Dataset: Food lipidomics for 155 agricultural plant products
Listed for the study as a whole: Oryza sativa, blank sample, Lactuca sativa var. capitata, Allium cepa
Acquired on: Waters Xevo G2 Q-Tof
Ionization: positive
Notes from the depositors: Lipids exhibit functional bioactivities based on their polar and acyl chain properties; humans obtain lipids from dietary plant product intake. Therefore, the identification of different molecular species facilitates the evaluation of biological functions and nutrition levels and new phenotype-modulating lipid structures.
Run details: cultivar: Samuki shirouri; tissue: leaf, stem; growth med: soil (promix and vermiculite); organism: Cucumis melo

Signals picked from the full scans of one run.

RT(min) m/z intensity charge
11.59 983.946 4.3e2 -
11.59 690.490 3.8e2 -
11.59 155.124 3.4e2 -
11.59 199.168 4.1e2 -
11.59 409.382 1.5e3 -
11.59 128.107 1.2e3 -
11.59 893.541 9.3e2 -
11.59 996.947 3.6e2 -
11.60 190.961 5.7e2 -
11.60 392.304 3.8e2 -
11.60 983.915 4.3e2 -
11.61 871.568 1.1e3 1
11.61 712.478 7.2e2 -
11.61 149.925 6.9e2 -
11.61 714.500 3.7e2 -
11.62 955.928 4.3e2 -
11.62 536.436 3.9e2 1
11.62 156.139 5.6e2 -
11.62 139.127 3.9e2 -
11.62 695.446 3.3e2 -
11.62 170.130 1.2e3 -
11.62 190.957 7.4e2 -
11.62 873.566 5.7e2 -
11.62 943.907 3.5e2 -
11.63 691.504 6.1e2 -
11.63 982.937 4.7e2 -
11.63 151.123 4.5e2 -
11.63 171.154 3.8e2 -
11.63 710.468 3.4e2 -
11.64 169.132 1.2e3 -
11.64 894.546 3.5e2 -
11.65 139.123 4.4e2 -
11.65 279.159 4.4e2 -
11.66 409.385 5.8e2 -
11.66 982.953 3.4e2 -
11.66 688.473 9.0e2 -
11.66 183.149 8.1e2 -
11.67 151.125 4.6e2 -
11.67 450.348 3.8e2 -
11.68 872.576 9.0e2 -
11.68 714.505 3.5e2 -
11.68 190.959 6.6e2 -
11.68 137.107 3.4e2 -
11.68 689.486 3.3e2 -
11.69 199.169 7.1e2 -
11.69 688.465 5.5e2 -
11.69 171.140 3.7e2 -
11.69 338.335 3.5e2 -
11.69 129.105 4.9e2 -
11.71 301.220 5.0e2 -
11.71 171.149 4.1e2 -
11.71 170.129 1.4e3 -
11.71 183.152 6.6e2 -
11.71 712.487 4.7e2 -
11.71 690.509 4.5e2 -
11.72 149.024 1.1e3 -
11.72 688.489 6.7e2 -
11.73 114.097 3.3e2 -
11.73 693.457 3.6e2 -
11.74 139.123 6.9e2 -
11.74 450.360 4.8e2 -
11.74 710.473 3.9e2 -
11.74 129.106 3.3e2 -
11.75 199.173 4.3e2 -
11.75 1065.010 4.0e2 -
11.76 111.092 1.2e3 -
11.76 871.579 8.4e2 1
11.76 279.155 4.5e2 -
11.76 167.036 3.9e2 -
11.77 253.179 3.6e2 -
11.77 688.492 1.0e3 -
11.77 151.122 7.0e2 -
11.77 190.960 6.9e2 -
11.77 756.540 3.4e2 -
11.78 295.202 3.4e2 -
11.78 125.107 7.3e2 -
11.78 207.159 4.0e2 -
11.78 893.537 5.1e2 -
11.78 155.108 5.0e2 -
11.78 125.111 4.8e2 -
11.79 690.498 5.7e2 -
11.79 450.356 4.6e2 1
11.79 1113.013 4.4e2 -
11.80 1024.985 8.5e2 -
11.80 171.146 5.1e2 -
11.80 207.156 4.3e2 -
11.81 114.091 1.0e3 -
11.81 279.164 5.1e2 -
11.81 118.086 4.5e2 -
11.82 1064.998 9.0e2 -
11.82 188.958 1.0e3 -
11.82 147.930 1.0e3 -
11.82 338.340 4.2e2 -
11.82 712.498 4.1e2 -
11.82 279.157 3.8e2 -
11.82 199.167 4.0e2 -
11.82 301.218 3.7e2 -
11.83 251.184 6.1e2 -
11.83 1063.991 5.7e2 -
11.83 693.447 3.7e2 -
11.84 872.576 6.6e2 -
11.84 714.502 5.1e2 -
11.84 536.445 3.8e2 -
11.84 199.171 4.4e2 -
11.84 156.136 4.0e2 -
11.85 392.294 3.7e2 -
11.85 1048.993 3.4e2 -
11.85 279.160 3.7e2 -
11.85 129.108 3.4e2 -
11.86 968.945 8.0e2 -
11.86 756.558 3.4e2 -
11.86 1048.979 3.4e2 -
11.86 137.108 5.7e2 -
11.87 712.486 3.6e2 -
11.87 156.136 4.9e2 -
11.87 1024.986 4.4e2 -
11.87 309.226 3.4e2 -
11.88 190.956 9.1e2 -
11.88 450.355 3.3e2 -
11.88 536.429 3.6e2 -
11.88 691.513 3.3e2 -
11.89 969.929 4.4e2 -
11.89 128.108 1.0e3 -
11.89 409.377 5.8e2 -
11.89 1010.980 3.7e2 1
11.89 118.086 3.4e2 -
11.89 893.537 5.6e2 -
11.89 207.165 3.3e2 -
11.90 170.129 1.5e3 -
11.90 688.490 1.0e3 -
11.90 758.576 7.7e2 -
11.90 690.503 7.0e2 -
11.90 139.122 5.8e2 -
11.90 968.934 1.2e3 -
11.90 129.103 5.2e2 -
11.90 155.120 5.1e2 -
11.90 142.127 4.6e2 -
11.90 279.154 4.2e2 -
11.91 188.953 8.5e2 -
11.91 427.378 6.6e2 -
11.91 125.107 6.4e2 -
11.91 878.877 3.3e2 -
11.91 171.148 5.9e2 -
11.91 219.171 4.6e2 -
11.92 894.526 6.5e2 -
11.92 198.160 3.9e2 -
11.92 872.583 4.9e2 -
11.92 151.125 3.4e2 -
11.93 170.133 1.2e3 -
11.93 139.125 3.3e2 -
11.93 149.025 8.0e2 -
11.93 871.568 7.7e2 -
11.93 139.046 3.8e2 -
11.94 125.108 6.6e2 -
11.94 142.122 5.1e2 -
11.94 970.941 4.5e2 -
11.94 710.457 4.3e2 -
11.94 188.963 3.9e2 -
11.94 1009.979 3.3e2 -
11.94 171.151 5.6e2 -
11.94 209.082 3.5e2 -
11.95 968.960 6.4e2 -
11.96 301.215 4.5e2 -
11.97 114.090 7.3e2 -
11.97 450.354 6.1e2 -
11.97 392.289 6.1e2 -
11.98 156.137 5.0e2 -
11.98 758.570 4.2e2 -
11.98 710.471 4.0e2 -
11.99 427.382 6.4e2 -
11.99 872.575 5.1e2 -
12.00 167.031 6.1e2 -
12.00 756.555 5.0e2 -
12.00 155.118 4.7e2 -
12.00 151.121 5.7e2 -
12.00 871.535 4.8e2 -
12.00 714.506 4.7e2 -
12.01 183.151 9.5e2 -
12.01 199.170 4.1e2 -
12.01 207.161 4.0e2 -
12.02 693.444 7.1e2 -
12.02 690.511 4.8e2 -
12.02 171.150 5.2e2 -
12.03 139.123 6.7e2 -
12.03 139.047 3.5e2 -
12.03 871.581 7.2e2 -
12.03 188.957 1.0e3 -
12.03 279.151 5.3e2 -
12.04 409.387 1.1e3 -
12.05 129.102 6.7e2 -
12.05 878.869 3.9e2 1
12.05 125.107 5.7e2 -
12.05 338.344 4.3e2 -
12.06 158.155 3.7e2 -
12.06 714.525 6.0e2 -
12.06 427.377 5.5e2 -
12.06 155.121 4.5e2 -
12.08 689.491 4.5e2 -
12.08 279.164 5.5e2 -
12.08 872.576 4.5e2 -
